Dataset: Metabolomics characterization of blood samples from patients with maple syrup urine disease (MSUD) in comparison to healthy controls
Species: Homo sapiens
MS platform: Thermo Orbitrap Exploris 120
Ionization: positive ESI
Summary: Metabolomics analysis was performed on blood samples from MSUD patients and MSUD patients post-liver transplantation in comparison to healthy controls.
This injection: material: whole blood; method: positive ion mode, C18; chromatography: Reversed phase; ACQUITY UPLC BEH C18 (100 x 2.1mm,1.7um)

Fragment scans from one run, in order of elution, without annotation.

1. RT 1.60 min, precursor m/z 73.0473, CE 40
m/z 73.0473,100 | 71.0295,9 | 62.9900,6 | 62.0245,5 | 61.0109,23 | 58.0417,3 | 57.0344,4 | 56.0581,7 | 56.0502,9 | 55.0548,88 | 55.0185,5 | 53.0393,3.

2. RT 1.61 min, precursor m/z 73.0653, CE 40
m/z 73.0652,40 | 71.0295,12 | 62.9903,5 | 61.0109,23 | 58.0419,3 | 57.0341,5 | 56.0582,8 | 56.0502,9 | 55.0548,100 | 55.0185,4 | 53.0393,4.

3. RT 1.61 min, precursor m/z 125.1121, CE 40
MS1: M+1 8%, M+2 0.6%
m/z 125.1120,100 | 108.0850,3 | 107.0792,14 | 106.0731,15 | 105.0669,3 | 98.1014,3 | 97.0951,4 | 97.0627,1 | 96.0884,1 | 95.0795,1 | 94.0733,1.

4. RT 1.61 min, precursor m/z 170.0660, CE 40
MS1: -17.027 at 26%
m/z 125.1120,100 | 124.1059,20 | 107.0794,4 | 106.0732,3.

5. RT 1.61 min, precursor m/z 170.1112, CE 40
m/z 125.1120,100 | 124.1059,19 | 107.0794,4.

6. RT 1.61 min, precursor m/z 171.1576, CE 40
m/z 126.1155,9 | 125.1120,100 | 124.1059,17 | 107.0793,3.

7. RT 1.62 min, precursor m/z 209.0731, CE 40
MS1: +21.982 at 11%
m/z 166.0796,48 | 149.0212,56 | 106.0865,100 | 84.0817,60.

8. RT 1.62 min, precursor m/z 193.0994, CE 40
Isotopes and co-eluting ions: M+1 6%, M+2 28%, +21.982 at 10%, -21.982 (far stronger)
m/z 193.0969,100 | 188.9235,17 | 170.9145,31 | 135.0437,44 | 107.0493,11 | 100.9905,17 | 58.0658,16 | 56.9657,17.

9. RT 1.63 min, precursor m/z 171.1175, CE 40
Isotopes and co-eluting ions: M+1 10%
m/z 171.1172,5 | 126.1154,8 | 125.1120,100 | 124.1059,17 | 107.0793,4.

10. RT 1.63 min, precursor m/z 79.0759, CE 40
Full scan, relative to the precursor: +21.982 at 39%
m/z 77.0391,51 | 67.6002,4 | 63.9983,12 | 61.0110,14 | 60.9872,5 | 58.0350,5 | 56.9654,18 | 53.0392,100 | 51.0237,14 | 50.0158,4.

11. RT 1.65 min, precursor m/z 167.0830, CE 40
m/z 132.0522,3 | 122.0874,4 | 121.0840,100 | 120.0807,18 | 104.0577,7.

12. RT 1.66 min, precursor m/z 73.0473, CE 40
m/z 73.0473,100 | 71.0297,11 | 62.9901,7 | 62.0246,3 | 61.0110,22 | 57.0342,6 | 56.0581,7 | 56.0503,9 | 55.0548,100 | 55.0185,4 | 53.0390,4.

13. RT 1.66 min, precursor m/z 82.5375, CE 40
m/z 80.0582,6 | 80.0347,4 | 72.0282,11 | 71.0296,100 | 63.0231,4 | 62.0243,43 | 55.0548,94 | 53.0390,4 | 53.0026,3.

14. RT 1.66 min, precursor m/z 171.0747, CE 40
m/z 126.1155,8 | 125.1120,100 | 124.1059,18 | 107.0792,3.

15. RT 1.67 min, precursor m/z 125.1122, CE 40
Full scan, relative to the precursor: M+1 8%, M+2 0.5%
m/z 125.1120,100 | 108.0850,3 | 107.0792,14 | 106.0731,15 | 105.0668,3 | 98.1014,3 | 97.0952,4 | 96.0885,1 | 95.0796,1 | 94.0734,1.

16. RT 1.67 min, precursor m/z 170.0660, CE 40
m/z 125.1120,100 | 124.1059,20 | 107.0794,4.

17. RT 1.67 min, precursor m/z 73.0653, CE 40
m/z 73.0652,43 | 71.0298,6 | 62.9901,7 | 61.0109,22 | 58.0418,4 | 57.0340,6 | 56.0580,8 | 56.0500,8 | 55.0548,100 | 55.0181,4 | 53.0391,4.

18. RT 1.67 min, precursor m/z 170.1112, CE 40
m/z 125.1120,100 | 124.1059,20 | 107.0793,3.

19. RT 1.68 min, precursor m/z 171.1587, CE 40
m/z 126.1155,9 | 125.1120,100 | 124.1058,17 | 107.0793,4.

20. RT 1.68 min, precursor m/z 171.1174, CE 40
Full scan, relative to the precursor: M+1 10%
m/z 171.1172,6 | 126.1154,8 | 125.1120,100 | 124.1058,18 | 107.0792,4.

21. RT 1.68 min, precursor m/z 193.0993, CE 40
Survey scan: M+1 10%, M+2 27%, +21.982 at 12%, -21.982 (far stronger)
m/z 193.0974,100 | 188.9266,22 | 170.9140,21 | 140.1819,14 | 135.0439,79 | 84.9599,31 | 80.1149,15.

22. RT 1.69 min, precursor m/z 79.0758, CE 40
m/z 77.0388,60 | 65.2331,4 | 63.9984,15 | 61.0111,8 | 60.9869,8 | 56.9655,19 | 53.0392,100 | 53.0027,7 | 51.0234,22 | 50.0159,6.

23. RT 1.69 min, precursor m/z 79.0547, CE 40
m/z 79.0546,100 | 77.0389,28 | 67.5104,2 | 63.9982,6 | 61.0111,3 | 60.9870,4 | 59.0992,2 | 56.9653,7 | 53.0392,44 | 53.0030,3 | 51.0235,8 | 50.0161,2.

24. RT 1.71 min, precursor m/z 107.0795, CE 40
m/z 107.0793,79 | 99.0743,5 | 98.0680,12 | 97.0617,5 | 95.0492,5 | 80.0581,11 | 79.0546,100 | 77.0390,5 | 56.0580,5.

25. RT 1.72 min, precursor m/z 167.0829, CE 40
m/z 132.0522,3 | 122.0875,4 | 121.0840,100 | 120.0807,17 | 104.0577,7.

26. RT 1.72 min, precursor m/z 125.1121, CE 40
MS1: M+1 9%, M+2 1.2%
m/z 125.1121,100 | 108.0849,3 | 107.0792,15 | 106.0731,15 | 105.0668,4 | 98.1014,4 | 98.0698,1 | 97.0952,4 | 97.0627,1 | 96.0876,1 | 95.0796,2 | 94.0734,1 | 84.9601,1.

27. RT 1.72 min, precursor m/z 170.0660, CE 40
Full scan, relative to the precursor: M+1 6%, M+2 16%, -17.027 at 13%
m/z 125.1121,100 | 124.1059,21 | 107.0794,3.

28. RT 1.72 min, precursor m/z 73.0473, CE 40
m/z 73.0473,100 | 71.0296,14 | 62.9904,6 | 62.0243,4 | 61.0110,22 | 57.0341,4 | 56.0581,7 | 56.0501,7 | 55.0548,95 | 55.0183,4 | 53.0393,5.

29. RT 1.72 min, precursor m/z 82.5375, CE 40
m/z 80.0579,4 | 80.0348,5 | 72.0284,13 | 71.0296,100 | 63.0230,4 | 62.0243,35 | 55.0548,82 | 53.0390,4.

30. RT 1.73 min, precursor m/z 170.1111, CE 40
m/z 125.1121,100 | 124.1059,20 | 107.0794,3.

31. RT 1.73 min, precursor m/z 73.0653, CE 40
m/z 73.0652,40 | 71.0294,9 | 62.9904,5 | 62.0244,4 | 61.0109,20 | 58.0418,3 | 57.0341,3 | 56.0582,8 | 56.0500,8 | 55.0548,100 | 55.0183,6 | 53.0390,7.

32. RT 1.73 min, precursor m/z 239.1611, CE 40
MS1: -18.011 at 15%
m/z 239.1606,100 | 125.1115,25 | 105.0035,11 | 73.0469,10 | 72.0193,10 | 68.9823,13.

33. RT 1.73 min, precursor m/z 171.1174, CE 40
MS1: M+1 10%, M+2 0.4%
m/z 171.1172,5 | 126.1155,8 | 125.1121,100 | 124.1059,17 | 107.0794,3.

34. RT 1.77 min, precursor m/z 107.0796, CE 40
m/z 107.0792,49 | 98.0682,10 | 97.0614,3 | 95.0492,5 | 91.0543,3 | 80.0582,9 | 79.0546,100 | 77.0388,4 | 56.0578,3 | 53.0391,3.

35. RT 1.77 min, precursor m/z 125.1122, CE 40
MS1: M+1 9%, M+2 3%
m/z 125.1120,100 | 108.0850,3 | 107.0792,15 | 106.0731,15 | 105.0669,4 | 98.1013,3 | 97.0952,4 | 97.0616,1 | 96.0876,1 | 95.0796,1 | 94.0736,1 | 84.9601,1.

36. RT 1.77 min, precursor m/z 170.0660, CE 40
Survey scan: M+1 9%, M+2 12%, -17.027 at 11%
m/z 125.1121,100 | 124.1058,20 | 107.0794,3 | 86.9930,4.

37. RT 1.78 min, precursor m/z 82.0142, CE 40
m/z 82.0140,10 | 80.0346,4 | 71.0295,100 | 62.0243,42 | 56.9655,6 | 55.0548,46.

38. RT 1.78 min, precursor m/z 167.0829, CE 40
m/z 132.0524,3 | 122.0874,4 | 121.0842,100 | 120.0808,18 | 104.0578,6.

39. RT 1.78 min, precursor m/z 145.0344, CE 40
m/z 145.0321,87 | 135.0498,33 | 117.0392,73 | 105.0033,34 | 99.0435,100 | 99.0302,25 | 86.9926,30 | 84.9598,88 | 71.0494,33 | 68.9826,65.

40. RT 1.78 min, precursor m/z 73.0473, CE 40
m/z 73.0472,92 | 71.0295,15 | 62.9903,8 | 62.0243,4 | 61.0110,18 | 58.0419,5 | 57.0340,4 | 56.0581,8 | 56.0500,8 | 55.0548,100 | 55.0184,5 | 53.0390,4.
